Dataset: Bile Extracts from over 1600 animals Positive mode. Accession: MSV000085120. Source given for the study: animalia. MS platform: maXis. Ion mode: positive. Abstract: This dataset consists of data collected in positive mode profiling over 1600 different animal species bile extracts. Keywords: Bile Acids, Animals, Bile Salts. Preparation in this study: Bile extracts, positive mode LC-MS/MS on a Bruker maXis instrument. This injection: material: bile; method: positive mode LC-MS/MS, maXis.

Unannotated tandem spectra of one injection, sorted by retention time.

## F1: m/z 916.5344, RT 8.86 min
- strong: 780.5534,146.9829,597.4856,781.5516,721.4864,575.5035,782.5654
- medium: 722.4810,598.4872,722.4480,226.9507,723.4765,780.3538,647.5117,216.9241,336.9258,200.9530,438.8589,469.3236
- weak: 848.5057,175.0274,148.9896,327.8900,378.9153,576.5109,781.3309,722.3892,778.6318

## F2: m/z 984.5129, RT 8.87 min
- strong: 780.5522,781.5562,721.4767,597.4807
- medium: 146.9776,226.9525,780.4723,722.4780,575.4963,782.5453,848.5533,200.9503,781.4545,721.4200,599.4923,780.3925,849.5129,598.4581,598.4918
- weak: 310.9060,164.9919,747.5131,430.9225,723.4730,362.9277,718.8450,216.9175,226.9271

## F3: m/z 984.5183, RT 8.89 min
- strong: 780.5506,781.5513,146.9807,721.4517,597.4700
- medium: 782.5402,722.4808,598.4847,226.9482,200.9442,599.4842,158.9654,488.8618,336.9312,597.3848,849.5573,514.8947,164.9227,779.5482,780.3648,575.5075,722.3946
- weak: 456.8412,721.3155,310.9311,575.4725,806.5132,438.9205

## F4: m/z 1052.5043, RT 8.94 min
- strong: 780.5488,781.5554
- medium: 721.4905,226.9469,597.4798,722.4818,146.9854,806.5662,598.5103,782.5569,781.4169,782.5161,710.8733,200.9495,216.9326,780.3992,404.9106,310.9210,158.9601,608.8890
- weak: 514.8828,256.9610,472.8856,243.9423,336.9319,848.5407,637.3903,701.1135

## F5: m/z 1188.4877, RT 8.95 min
- strong: 780.5507,781.5519,226.9496
- medium: 721.4716,848.5391,782.5538,158.9659,782.5034,849.5319,184.0663,146.9856,806.5695,848.4587,597.4615,446.7979
- weak: 149.0251,807.5744,436.8400,463.2115,806.5241,135.0088

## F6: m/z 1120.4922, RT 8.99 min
- strong: 780.5525,781.5610,721.4758
- medium: 226.9478,362.9309,782.5770,848.5486,806.5672,780.3970,146.9877,848.4961,270.9837,352.9001,722.4802,158.9641,200.9475,810.6070,146.9774,849.5563,378.9075,530.8548,582.8672,600.8673,807.5660,576.4709,783.5707,804.5566,218.9309

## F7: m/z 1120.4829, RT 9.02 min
- strong: 780.5499,781.5557,226.9491
- medium: 597.4736,722.4806,146.9832,782.5603,721.4588,782.5259,806.5795,849.5342,404.9203,640.8531,848.5401,368.8784,436.8667,294.9404,216.9243,461.1719,478.8145,472.9018,540.8832,490.8730,722.4178,782.4565,806.5109
- weak: 598.4948,354.8756

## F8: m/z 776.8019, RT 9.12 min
- strong: 146.9822,597.4830,721.4790,184.0726,575.4982,200.9539
- medium: 598.4869,226.9436,216.9163,164.9883,146.9477,722.4964
- weak: 465.2412,576.5045,336.9345,95.0870,135.0062,109.1017,135.1157,576.4101,368.8785,158.9674,147.9821,263.2335,111.1167,98.1099,437.2192,147.0107

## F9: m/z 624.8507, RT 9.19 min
- strong: 622.0254,623.0294
- medium: 539.9956,226.9502,216.9218,477.9789,158.9629,558.0203,540.9923
- weak: 393.9613,475.9713,393.9014,415.9858,455.9897,621.8721,331.9326,457.9808,218.9183,371.9722,413.9630,200.9493,334.9235,373.9673,476.9931,170.9908,351.9539,559.0304,395.9588

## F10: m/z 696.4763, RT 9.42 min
- strong: 560.5020,561.5014
- medium: 226.9527,562.5047,200.9520
- weak: 218.9190,560.3372,135.0040,216.8626,270.9813,562.4244,158.9637,311.2969,216.9107,465.2618,183.1033,128.9573,244.8467,497.2246,569.3453,162.0547

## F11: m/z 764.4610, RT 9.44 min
- strong: 158.9657,226.9521,184.0685,560.4824,216.9153,218.9230
- medium: 185.0829,561.5013,336.9285,362.9323,175.0266,352.8922,186.0757,371.0843,286.9010,762.4877,200.9412,357.1552,354.8686,421.8915,359.8838,136.0045,626.3786,270.9758,563.5102
- weak: 164.9964,298.0246,378.9368

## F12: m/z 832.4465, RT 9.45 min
- strong: 226.9494,158.9649
- medium: 216.9218,146.9828,560.5085,200.9468,184.0735,294.9466,647.4946,352.9091,830.5816,228.9616,135.0002,771.4908,354.9039
- weak: 218.9206,294.8764,394.8753,422.8972,320.8572,561.5095,772.4697,174.9570,771.4561,227.9605,336.9207,270.9802,615.4799

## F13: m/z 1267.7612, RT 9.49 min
- strong: 1199.7782,1200.7786,1201.8026,1199.6564
- medium: 226.9564,1199.5430,362.9065,1200.6218,1201.6340,780.5425,886.7735,1203.8251,1202.7594

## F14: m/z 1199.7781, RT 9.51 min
- strong: 1199.7781
- medium: 226.9540,1197.7842,560.5060
- weak: 1197.7292,488.8769,430.9147,362.9441,216.9202,692.8397,560.4634,352.8927,780.5584,781.5589,524.8369,540.9012,158.9530,514.8783,420.8834,850.5529,608.8233,804.8730,733.4519,146.9814,780.5278,467.9704

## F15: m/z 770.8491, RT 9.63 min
- strong: 226.9529
- medium: 158.9611,184.0743,362.9186,294.9378,216.9227,200.9520
- weak: 227.9572,198.9773,206.8982,430.9035,324.8905,446.9125,306.8990,437.1885,343.2295,346.9179,112.0153,232.9089

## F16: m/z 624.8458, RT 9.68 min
- strong: 622.0273,216.9210,226.9526,623.0324
- medium: 158.9583,200.9574,539.9908,477.9951,218.9223,393.9728,558.0192,539.9434,340.3556,457.9771
- weak: 351.9664,248.9165,456.0030,391.9787,415.9624,622.9069,162.0562,413.9808,220.9317,340.3269,557.9691,311.2802,354.9480,414.9786

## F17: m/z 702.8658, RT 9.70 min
- strong: 226.9502,158.9628
- medium: 184.0705,362.9203,227.9570,294.9407,226.8967
- weak: 142.9390,162.0612,200.9559,244.9800,174.9627,230.0341,497.2581,265.9548,430.9113,184.0386,228.9430,700.5829,311.9133,430.8792,216.9154,175.9582,158.9965,227.0749

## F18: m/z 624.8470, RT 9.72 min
- strong: 622.0256,226.9500,216.9214,623.0325
- medium: 158.9627,540.0042,340.3486,200.9503,393.9572,311.2884,218.9082,340.2959
- weak: 477.9825,622.9039,336.9251,523.8331,312.2799,558.0049,394.9694,351.9250,217.9137,107.9553,455.9817,200.9104,476.0036,260.9457,332.9094,405.6769

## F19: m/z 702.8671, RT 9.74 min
- strong: 226.9505,158.9645
- medium: 362.9182,184.0680,200.9460,294.9354
- weak: 227.9396,228.9460,270.9798,430.9010,174.9501,216.9190,226.8904,135.0044,498.8811,452.8101,243.9369,256.9090,311.2791

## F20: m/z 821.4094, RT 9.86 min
- strong: 685.4365,686.4396
- medium: 687.4368,226.9486
- weak: 685.2888,216.9231,200.9473,686.3065,158.9578,420.8820,726.4809,156.1302,284.9909,153.1381,362.9222,688.4502,326.8659,466.8417,686.6854,819.6431,218.9153,243.9390,686.2706,819.5463,281.0054,293.1817,546.8144,500.1050

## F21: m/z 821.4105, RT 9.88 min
- strong: 685.4301,686.4449,226.9515
- medium: 687.4391,216.9272
- weak: 352.9020,352.8591,200.9560,686.3497,218.9215,157.0881,216.9009,134.9969,752.5785,342.8454,158.9684,495.2406,163.0969,688.4240,145.0934,310.8716,162.0644,430.9189,530.8667,270.9881,597.4763,173.1270,175.9352

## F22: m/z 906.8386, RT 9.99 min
- strong: 226.9512,430.9079,362.9225
- medium: 158.9693,294.9348,243.9422,200.9507,135.0022,566.8918,227.9597
- weak: 767.4744,498.8994,685.4409,216.9217,270.9698,422.8775,597.4844,163.0369,431.9220,160.9651,270.9964,313.2175,658.8978,328.1863,411.8893,190.8746,244.9748,310.9163

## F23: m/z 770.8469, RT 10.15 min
- strong: 226.9504
- medium: 158.9609,362.9268,294.9368,430.9120,227.9579
- weak: 184.0724,216.9208,413.2727,228.9500,218.9142,363.9318,200.9588,264.9714,226.8739,170.0303,270.9718,298.0237,362.8584,256.9705,294.8935,355.8951,431.9578,435.0890,415.1788,582.9143

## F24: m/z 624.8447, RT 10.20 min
- strong: 622.0250,226.9510,216.9254,158.9642,623.0364
- medium: 200.9530,539.9954,311.2914,621.9084,393.9694,226.9066,415.9785,340.3457,218.9188,558.0178,148.0310,457.9771,621.8528,176.0425
- weak: 218.8835,331.9547,270.9724,352.8957,389.2274,455.9395,242.8450,284.8151,331.1965

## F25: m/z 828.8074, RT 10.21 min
- strong: 226.9500,216.9215,200.9503
- medium: 352.8812,218.9140,362.9225,158.9590,420.8704,354.8975,437.1655,294.9515,294.9276,422.8710,422.9045,430.9015,691.4818,336.9229,282.9738,489.8721,648.4493,647.4860,497.2630
- weak: 146.9560,354.8741,184.0776,285.0000,298.0058,420.8163

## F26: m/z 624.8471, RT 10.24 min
- strong: 622.0280,216.9209,226.9464,623.0297
- medium: 540.0010,158.9641,200.9471,218.9170,621.9317,455.9417,292.9273,475.9835,558.0156,134.9959,477.9959,217.9202,340.3565,415.9648,540.9915,352.9604,162.0545
- weak: 352.9042,539.9347,266.9645,283.9938,393.9694,228.9588,455.9890

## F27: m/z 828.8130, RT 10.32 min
- strong: 226.9492,216.9247,352.9065
- medium: 158.9633,362.9201,218.9189,146.9803,420.8793,352.8465,430.9045,420.8561,135.0057,648.5051,200.9524,336.9337,437.2038,136.0094,647.4985,354.8879,226.9032
- weak: 283.9991,294.9321,363.9178,164.9921,200.9292,320.9572,626.9020,135.1286

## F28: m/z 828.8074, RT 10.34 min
- strong: 226.9494,216.9219,352.8979,362.9272,158.9609
- medium: 270.9754,200.9495,294.9321,437.1802,218.9162,422.8879,420.8765,422.9394,227.9545,354.9157,284.9624,422.8489,430.8942,447.9315,146.9780,336.9240,135.0004,826.5184,488.8487,353.8519,181.9471,372.0875,404.9088

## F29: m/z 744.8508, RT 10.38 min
- strong: 200.9521,270.9757,226.9523,135.0025,336.9330
- medium: 158.9661,404.9067,413.2626,271.9818,266.9785,406.9621
- weak: 305.0988,268.9626,268.9938,272.9753,618.0836,194.9605,310.9342

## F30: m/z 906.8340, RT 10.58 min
- strong: 226.9514,362.9227
- medium: 430.9125,158.9640,294.9365,498.9008,226.8919,200.9499,566.8812
- weak: 227.9495,218.9218,363.9266,270.9579,642.5629,364.9353,432.9175,216.9162,134.9965,384.8511,431.9204,120.9718,352.8347,291.9014,836.5895,393.9252,309.9977,302.9772,414.2775
